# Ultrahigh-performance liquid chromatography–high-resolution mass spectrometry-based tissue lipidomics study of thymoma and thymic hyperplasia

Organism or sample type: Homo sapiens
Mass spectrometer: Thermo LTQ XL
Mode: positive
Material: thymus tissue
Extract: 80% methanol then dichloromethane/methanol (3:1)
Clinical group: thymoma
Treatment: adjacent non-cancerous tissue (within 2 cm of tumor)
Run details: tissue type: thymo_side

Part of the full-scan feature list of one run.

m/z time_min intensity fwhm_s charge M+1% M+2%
384.332 13.53 8.8e3 14 - - -
780.600 13.53 2.9e3 9 - - -
116.081 13.58 8.8e3 27 - - -
199.970 13.60 5.0e3 7 - - -
429.468 13.61 3.7e3 6 - - -
429.381 13.61 3.4e3 25 - - -
639.574 13.63 1.3e4 18 1 19 -
231.971 13.65 4.8e3 7 - - -
429.367 13.65 3.7e3 18 - - -
630.617 13.65 3.0e3 36 - - -
100.112 13.67 6.4e3 9 - - -
199.972 13.67 5.8e3 8 - - -
236.113 13.67 4.8e3 62 - - -
453.387 13.67 4.0e3 96 - - -
748.631 13.68 5.2e3 13 - - -
782.604 13.68 4.0e3 10 - - -
799.858 13.68 3.8e3 24 - - -
338.335 13.70 6.4e3 7 - - -
384.375 13.70 4.6e3 9 - - -
300.202 13.70 3.2e3 17 - - -
436.349 13.74 2.9e3 21 - - -
198.098 13.75 8.1e3 8 - - -
816.692 13.77 5.8e3 20 - - -
256.176 13.77 5.1e3 5 - - -
429.418 13.79 1.2e4 48 - - -
384.365 13.79 6.9e3 12 - - -
385.360 13.79 5.0e3 14 - - -
813.651 13.80 3.4e3 19 - - -
429.393 13.82 1.3e4 26 - - -
618.408 13.82 2.8e3 12 - - -
384.335 13.84 2.1e4 30 1 37 -
772.623 13.84 2.9e3 18 - - -
384.322 13.86 7.0e3 26 - - -
455.420 13.86 5.0e3 14 - - -
102.131 13.86 3.1e3 13 - - -
813.727 13.87 3.0e3 10 - - -
817.649 13.89 1.2e4 26 - - -
756.589 13.89 1.2e4 17 1 70 -
384.310 13.89 4.3e3 13 - - -
384.387 13.89 3.8e3 14 - - -
639.638 13.89 3.6e3 12 - - -
431.383 13.89 3.5e3 48 - - -
763.603 13.89 2.9e3 32 - - -
384.372 13.91 7.2e3 16 - - -
429.453 13.91 5.0e3 18 - - -
429.434 13.91 3.6e3 17 - - -
790.631 13.92 2.2e4 15 1 40 -
198.095 13.92 9.5e3 13 - - -
787.708 13.92 5.1e3 13 - - -
780.598 13.92 4.1e3 8 - - -
384.390 13.92 4.0e3 20 - - -
787.635 13.92 3.7e3 11 1 63 -
966.260 13.92 3.5e3 12 - - -
279.094 13.92 2.8e3 30 - - -
426.321 13.94 4.1e3 8 - - -
842.674 13.94 3.8e3 6 - - -
383.400 13.94 3.8e3 64 - - -
429.241 13.94 3.0e3 16 - - -
892.677 13.94 3.0e3 12 - - -
767.686 13.96 2.5e4 51 - - -
458.439 13.96 7.8e3 44 - - -
199.963 13.96 6.9e3 19 - - -
842.661 13.96 6.4e3 31 1 61 -
386.360 13.96 4.2e3 10 - - -
516.424 13.96 3.9e3 36 - - -
846.226 13.96 3.3e3 17 - - -
826.675 13.96 3.2e3 17 - - -
352.321 13.96 2.9e3 37 - - -
946.718 13.96 2.9e3 7 - - -
384.326 13.97 7.8e3 18 - - -
790.672 13.97 6.2e3 27 - - -
628.599 13.97 4.0e3 15 - - -
818.652 13.97 3.5e3 17 - - -
668.594 13.99 5.3e3 9 1 52 -
769.692 13.99 3.3e3 17 - - -
160.181 13.99 3.0e3 24 - - -
816.646 14.01 2.6e4 21 - - -
691.669 14.01 9.8e3 12 1 51 -
273.494 14.01 4.3e3 6 - - -
386.345 14.01 3.6e3 4 - - -
338.329 14.02 9.2e3 17 1 35 -
384.317 14.02 4.9e3 16 - - -
239.147 14.02 4.3e3 49 - - -
504.382 14.02 2.9e3 8 - - -
429.377 14.04 4.6e3 44 - - -
180.081 14.04 3.6e3 53 - - -
642.579 14.04 2.9e3 6 - - -
665.654 14.06 8.4e3 8 1 29 -
225.149 14.06 7.3e3 10 - - -
385.339 14.06 7.2e3 13 - - -
429.383 14.06 4.8e3 35 - - -
839.698 14.06 4.4e3 13 - - -
178.159 14.06 3.0e3 8 - - -
722.649 14.06 3.0e3 9 - - -
387.356 14.07 3.8e3 17 - - -
630.418 14.07 3.0e3 12 - - -
682.597 14.07 2.9e3 13 - - -
429.444 14.09 5.6e3 18 - - -
664.586 14.09 5.5e3 13 1 48 -
809.648 14.09 4.2e3 18 - - -
